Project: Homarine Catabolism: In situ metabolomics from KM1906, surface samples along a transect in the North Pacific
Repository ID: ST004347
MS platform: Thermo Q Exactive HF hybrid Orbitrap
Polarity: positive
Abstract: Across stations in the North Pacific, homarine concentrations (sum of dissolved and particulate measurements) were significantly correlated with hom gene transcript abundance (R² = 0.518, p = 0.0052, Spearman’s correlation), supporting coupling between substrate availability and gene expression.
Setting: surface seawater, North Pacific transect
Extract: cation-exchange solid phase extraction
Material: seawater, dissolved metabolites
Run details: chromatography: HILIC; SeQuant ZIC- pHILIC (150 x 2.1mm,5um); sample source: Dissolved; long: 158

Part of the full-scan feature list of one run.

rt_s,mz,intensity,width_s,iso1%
472,73.065,2.0e4,68,-
472,338.870,2.0e4,28,-
472,228.123,1.9e4,14,-
472,137.107,1.6e4,31,-
473,93.138,5.8e4,25,-
473,230.098,2.2e4,16,-
473,430.025,1.9e4,17,-
473,166.975,1.8e4,15,-
473,137.130,1.7e4,13,-
474,86.035,1.9e4,17,-
474,192.092,1.9e4,22,-
474,101.116,1.5e4,14,-
475,168.946,1.9e4,17,-
475,243.055,1.8e4,14,-
476,200.070,1.8e4,17,-
477,154.050,6.9e4,21,-
477,185.165,2.3e4,54,-
477,357.880,1.8e4,19,-
477,234.133,1.8e4,20,-
477,136.112,1.8e4,12,-
477,180.102,1.7e4,27,-
477,402.884,1.7e4,14,-
477,170.154,1.6e4,29,-
477,304.175,1.5e4,7,-
477,82.066,1.5e4,16,-
478,168.065,3.0e4,25,-
478,139.058,2.1e4,12,-
478,475.893,1.6e4,24,-
479,122.071,1.8e4,23,-
479,96.033,1.6e4,35,-
479,314.147,2.4e4,25,-
479,279.903,2.2e4,23,-
479,149.117,1.8e4,11,-
479,216.159,1.7e4,43,-
480,384.358,2.3e4,89,-
481,144.081,1.7e4,25,-
481,456.883,1.6e4,38,-
482,159.076,2.6e4,26,-
482,200.128,1.6e4,17,-
482,194.997,1.5e4,20,-
483,151.112,2.0e4,82,-
483,185.154,1.5e4,12,-
484,186.185,1.9e4,24,-
485,68.050,1.7e4,49,-
485,155.154,1.7e4,19,-
485,71.050,1.6e4,26,-
486,185.067,7.7e4,21,-
486,191.053,3.2e4,21,-
486,436.342,3.0e4,39,-
486,142.080,2.8e4,5,-
486,131.045,2.0e4,14,-
486,142.869,2.0e4,21,-
486,154.086,1.8e4,34,-
486,183.102,1.7e4,24,-
486,425.267,1.7e4,17,-
486,208.169,1.7e4,24,-
486,145.170,1.7e4,7,-
487,124.100,6.7e4,11,-
487,337.983,4.6e4,26,-
487,147.973,2.5e4,21,-
487,207.049,2.3e4,19,-
487,129.102,1.9e4,69,-
488,165.924,3.7e4,20,-
488,149.971,2.9e4,11,-
488,420.847,1.8e4,13,-
488,274.932,1.5e4,22,-
489,167.922,3.8e4,17,-
489,284.295,1.5e4,7,-
490,335.986,4.6e4,24,-
490,439.891,2.2e4,21,-
490,318.939,2.0e4,29,-
490,140.871,1.5e4,14,-
491,262.144,2.1e4,35,-
491,243.055,1.7e4,29,-
491,230.065,1.6e4,37,-
492,141.983,1.9e4,42,-
493,213.094,1.8e4,20,-
493,390.964,1.6e4,10,-
494,125.096,2.0e4,36,-
495,140.053,3.2e4,19,-
495,98.091,2.6e4,17,-
495,117.066,2.4e4,41,-
495,422.844,1.6e4,15,-
495,225.087,1.6e4,16,-
495,198.149,1.6e4,8,-
496,313.176,2.0e4,11,-
496,227.276,1.9e4,33,-
496,397.916,1.6e4,32,-
497,134.081,2.3e4,38,-
497,117.139,2.5e4,69,-
497,114.066,1.6e4,32,-
497,129.077,1.5e4,7,-
498,93.045,3.1e4,37,-
498,168.123,1.6e4,8,-
498,230.175,1.5e4,19,-
499,327.078,1.6e4,7,-
499,102.067,1.6e4,31,-
499,252.144,1.5e4,13,-
499,186.149,1.5e4,27,-
500,146.081,4.0e4,35,-
500,139.112,2.1e4,11,-
500,390.964,1.7e4,39,-
500,185.154,1.6e4,17,-
500,136.062,1.6e4,6,-
501,230.048,3.4e4,16,-
501,164.092,2.4e4,33,-
501,202.144,1.7e4,28,-
502,166.050,7.5e4,25,-
502,111.056,6.7e4,35,-
502,185.092,3.4e4,16,-
502,121.040,2.9e4,24,-
502,114.055,2.4e4,21,-
502,223.116,2.0e4,14,-
502,318.027,1.6e4,11,-
502,132.066,1.6e4,23,-
502,171.186,1.5e4,13,-
503,213.107,1.6e4,12,-
503,209.154,1.6e4,16,-
503,198.112,1.5e4,11,-
504,199.018,3.3e4,15,-
504,156.038,3.0e4,19,-
504,353.936,2.5e4,68,-
505,162.112,8.0e4,23,-
505,138.028,5.4e4,18,-
505,165.139,1.9e4,11,-
505,340.348,1.8e4,41,-
505,150.091,1.6e4,28,-
506,258.117,6.2e4,20,-
506,276.128,4.0e4,12,-
506,182.048,2.6e4,80,-
506,169.086,1.8e4,25,-
506,234.133,1.6e4,17,-
507,227.272,2.2e4,16,-
507,105.068,1.9e4,32,-
508,178.039,4.5e4,20,-
508,142.004,2.0e4,69,-
508,144.063,1.8e4,8,-
509,193.010,6.8e4,18,-
509,148.097,6.5e4,22,-
509,174.039,2.8e4,22,-
509,185.076,2.7e4,19,-
509,218.062,6.5e4,18,-
509,156.051,5.5e4,20,-
509,228.143,2.5e4,19,-
509,256.059,2.2e4,39,-
509,196.080,2.0e4,77,-
509,108.045,2.0e4,20,-
509,71.050,2.0e4,119,-
509,99.092,1.9e4,33,-
509,89.060,1.9e4,52,-
509,188.027,1.6e4,7,-
510,107.049,6.8e4,30,-
510,85.051,3.8e4,21,-
510,120.056,3.6e4,20,-
510,331.083,3.6e4,11,-
510,107.061,3.0e4,17,-
510,137.057,2.6e4,9,-
510,97.051,2.3e4,10,-
510,122.060,2.3e4,28,-
510,176.039,2.1e4,16,-
510,84.081,2.0e4,30,-
510,261.143,1.9e4,29,-
510,120.081,1.9e4,6,-
510,357.880,1.8e4,27,-
510,144.081,1.7e4,26,-
510,227.200,1.7e4,17,-
510,159.022,1.7e4,7,-
510,111.044,1.6e4,21,-
511,96.056,4.5e4,15,-
511,149.117,2.2e4,11,-
511,188.128,2.1e4,10,-
511,113.046,2.1e4,9,-
511,170.154,2.1e4,33,-
511,109.076,1.9e4,24,-
511,126.074,1.7e4,7,-
511,101.116,1.7e4,19,-
511,166.086,1.6e4,7,-
511,128.143,1.5e4,34,-
512,127.087,2.9e4,92,-
512,98.090,1.5e4,8,-
513,236.149,4.4e4,13,-
513,69.045,2.8e4,23,-
513,140.082,2.1e4,60,-
513,115.087,2.0e4,31,-
513,179.064,1.9e4,16,-
513,155.118,1.9e4,83,-
513,212.165,1.9e4,26,-
513,73.040,1.9e4,42,-
513,213.107,1.6e4,9,-
514,105.069,1.7e4,57,-
514,145.170,1.7e4,19,-
514,202.144,1.5e4,17,-
515,165.058,5.2e4,17,-
515,356.279,2.0e4,65,-
515,217.118,2.0e4,39,-
515,128.082,1.7e4,6,-
515,123.067,1.6e4,25,-
516,107.967,3.7e4,34,-
516,198.128,1.6e4,24,-
517,79.125,3.2e4,17,-
517,202.180,2.4e4,124,-
517,124.039,2.2e4,17,-
517,82.066,1.8e4,13,-
518,170.100,5.8e4,18,-
518,162.984,2.7e4,67,-
518,204.114,2.2e4,19,-
518,188.032,1.7e4,5,-
519,120.066,3.4e4,18,-
519,180.102,2.8e4,19,-
519,136.062,1.8e4,14,-
519,105.070,1.6e4,18,-
520,322.910,2.5e4,39,-
520,98.091,2.1e4,7,-
520,479.865,1.8e4,19,-
520,193.134,1.7e4,29,-
520,81.135,1.6e4,16,-
521,173.092,3.1e4,13,-
521,378.862,2.2e4,31,-
521,142.080,1.9e4,25,-
521,266.100,1.9e4,54,-
521,199.127,1.9e4,16,-
521,208.181,1.7e4,19,-
521,708.512,1.7e4,15,-
521,243.207,1.5e4,27,-
522,147.047,2.7e4,11,-
522,402.884,2.0e4,23,-
522,188.027,1.8e4,15,-
522,170.117,1.7e4,10,-
522,125.082,2.3e4,143,-
522,106.075,2.0e4,50,-
522,157.170,1.8e4,23,-
522,101.079,1.5e4,7,-
523,186.952,3.6e4,97,-
523,143.081,2.7e4,18,-
523,185.165,1.6e4,19,-
524,144.927,3.4e4,39,-
524,102.067,2.0e4,31,-
524,169.086,1.6e4,22,-
524,113.046,1.5e4,6,-
525,113.035,5.0e4,5,-
525,234.918,1.9e4,14,-
525,456.883,1.5e4,10,-
526,183.965,8.2e4,18,-
526,194.102,2.7e4,28,-
526,168.946,2.5e4,31,-
526,210.930,2.1e4,43,-
526,166.975,2.1e4,28,-
526,487.145,1.7e4,7,-
526,109.065,1.6e4,29,-
526,166.086,1.6e4,7,-
526,68.050,1.6e4,18,-
526,139.075,1.5e4,9,-
526,158.096,1.5e4,15,-
526,398.913,1.5e4,13,-
526,392.960,1.5e4,20,-
527,127.050,4.9e4,18,-
527,129.066,2.4e4,61,-
527,186.196,2.3e4,136,-
527,78.956,1.7e4,31,-
527,209.013,1.7e4,7,-
528,416.847,3.5e4,34,-
528,240.918,2.8e4,35,-
528,342.107,1.9e4,8,-
528,168.158,1.9e4,23,-
528,227.268,1.7e4,7,-
529,100.040,4.3e4,19,-
529,279.903,2.2e4,35,-
530,300.885,4.4e4,30,-
530,168.065,3.0e4,21,-
530,556.842,2.3e4,61,-
530,115.050,1.9e4,25,-
530,118.050,1.9e4,16,-
530,357.098,1.6e4,18,-
530,198.112,1.6e4,7,-
530,129.077,1.6e4,22,-
530,473.897,1.5e4,18,-
531,356.880,6.6e4,38,-
531,154.086,1.7e4,91,-
532,338.870,2.7e4,37,-
532,284.295,1.6e4,7,-
532,152.128,1.5e4,6,-
533,397.916,1.8e4,23,-
533,147.080,1.7e4,36,-
533,425.267,1.5e4,8,-
533,202.144,1.5e4,11,-
533,101.079,1.5e4,6,-
534,229.082,3.3e4,19,-
534,195.000,3.0e4,16,-
535,218.936,6.7e4,41,-
535,106.075,2.0e4,13,-
535,343.154,1.7e4,11,-
536,216.951,2.4e4,16,-
536,475.893,1.9e4,10,-
536,230.175,1.7e4,6,-
537,188.128,1.7e4,16,-
537,127.112,1.6e4,25,-
537,476.857,1.5e4,8,-
537,336.862,1.5e4,8,-
538,206.140,3.9e4,165,-
538,352.909,2.7e4,43,-
538,276.895,2.6e4,10,-
538,73.065,1.7e4,75,-
538,212.164,1.6e4,6,-
538,136.062,1.5e4,17,-
538,354.051,6.8e4,152,-
538,140.959,5.4e4,21,-
538,256.118,2.4e4,10,-
538,172.072,2.2e4,10,-
538,113.060,2.0e4,57,-
538,151.097,2.0e4,47,-
538,136.112,1.5e4,9,-
539,536.824,1.7e4,14,-
540,155.081,6.5e4,15,-
540,184.060,3.8e4,25,-
540,149.117,1.6e4,22,-
540,327.078,1.5e4,15,-
541,138.906,5.5e4,29,-
541,213.060,4.0e4,19,-
541,125.096,2.0e4,61,-
541,133.105,1.7e4,7,-
541,632.811,1.5e4,26,-
542,246.099,1.6e4,16,-
543,171.101,2.3e4,13,-
543,209.154,2.1e4,14,-
543,219.941,2.0e4,22,-
543,251.985,1.9e4,187,-
543,262.144,1.8e4,36,-
543,479.864,1.5e4,9,-
544,104.024,2.0e4,24,-
544,516.805,1.9e4,28,-
544,141.983,1.5e4,16,-
545,349.994,5.4e4,31,-
545,372.089,2.7e4,16,-
545,261.143,1.9e4,9,-
545,186.185,1.9e4,95,-
545,282.031,1.6e4,8,-
545,574.853,1.6e4,8,-
545,221.938,1.6e4,15,-
545,185.165,1.5e4,5,-
545,748.050,1.5e4,8,-
546,714.029,3.3e4,11,-
546,722.016,3.2e4,12,-
546,126.053,3.0e4,18,-
546,205.993,3.0e4,24,-
546,121.975,2.8e4,32,-
546,78.113,2.2e4,12,-
546,396.395,1.7e4,68,-
547,711.070,7.9e4,8,-
547,257.153,6.9e4,19,-
547,124.039,2.8e4,16,-
547,152.071,2.8e4,23,-
547,156.984,2.6e4,26,-
547,136.076,2.5e4,26,-
547,227.268,2.2e4,28,-
547,724.974,2.2e4,11,-
547,313.176,1.9e4,38,-
547,96.033,1.7e4,60,-
547,467.909,1.5e4,18,-
547,144.081,1.5e4,18,-
547,337.329,1.5e4,9,-
548,716.025,5.7e4,10,-
548,717.061,5.2e4,8,-
548,418.153,4.2e4,19,-
548,709.073,4.1e4,11,-
548,720.980,2.9e4,11,-
548,520.355,2.7e4,24,-
548,145.097,2.5e4,22,-
548,167.078,2.2e4,18,-
548,149.128,1.8e4,11,-
548,304.175,1.5e4,11,-
549,715.064,7.4e4,9,-
549,718.023,7.1e4,10,-
549,120.096,4.4e4,14,-
549,458.846,3.5e4,34,-
549,120.102,3.1e4,22,-
549,378.906,2.9e4,16,-
549,247.129,2.9e4,14,-
549,722.978,2.7e4,12,-
549,191.999,2.5e4,10,-
549,741.097,2.1e4,8,-
549,211.108,2.0e4,50,-
549,739.101,2.0e4,8,-
549,198.112,1.8e4,43,-
549,158.081,1.8e4,59,-
549,376.897,1.7e4,7,-
549,164.141,1.6e4,9,-
550,148.034,5.2e4,28,-
550,720.020,4.6e4,11,-
550,124.112,3.2e4,20,-
550,256.821,2.7e4,28,-
550,198.011,2.7e4,22,-
550,456.883,2.5e4,22,-
550,73.040,1.9e4,20,-
550,743.095,1.9e4,8,-
550,318.939,1.5e4,12,-
550,103.131,1.5e4,7,-
550,128.071,1.5e4,8,-
550,366.051,1.5e4,14,-
551,244.118,5.1e4,67,-
551,220.030,2.4e4,9,-
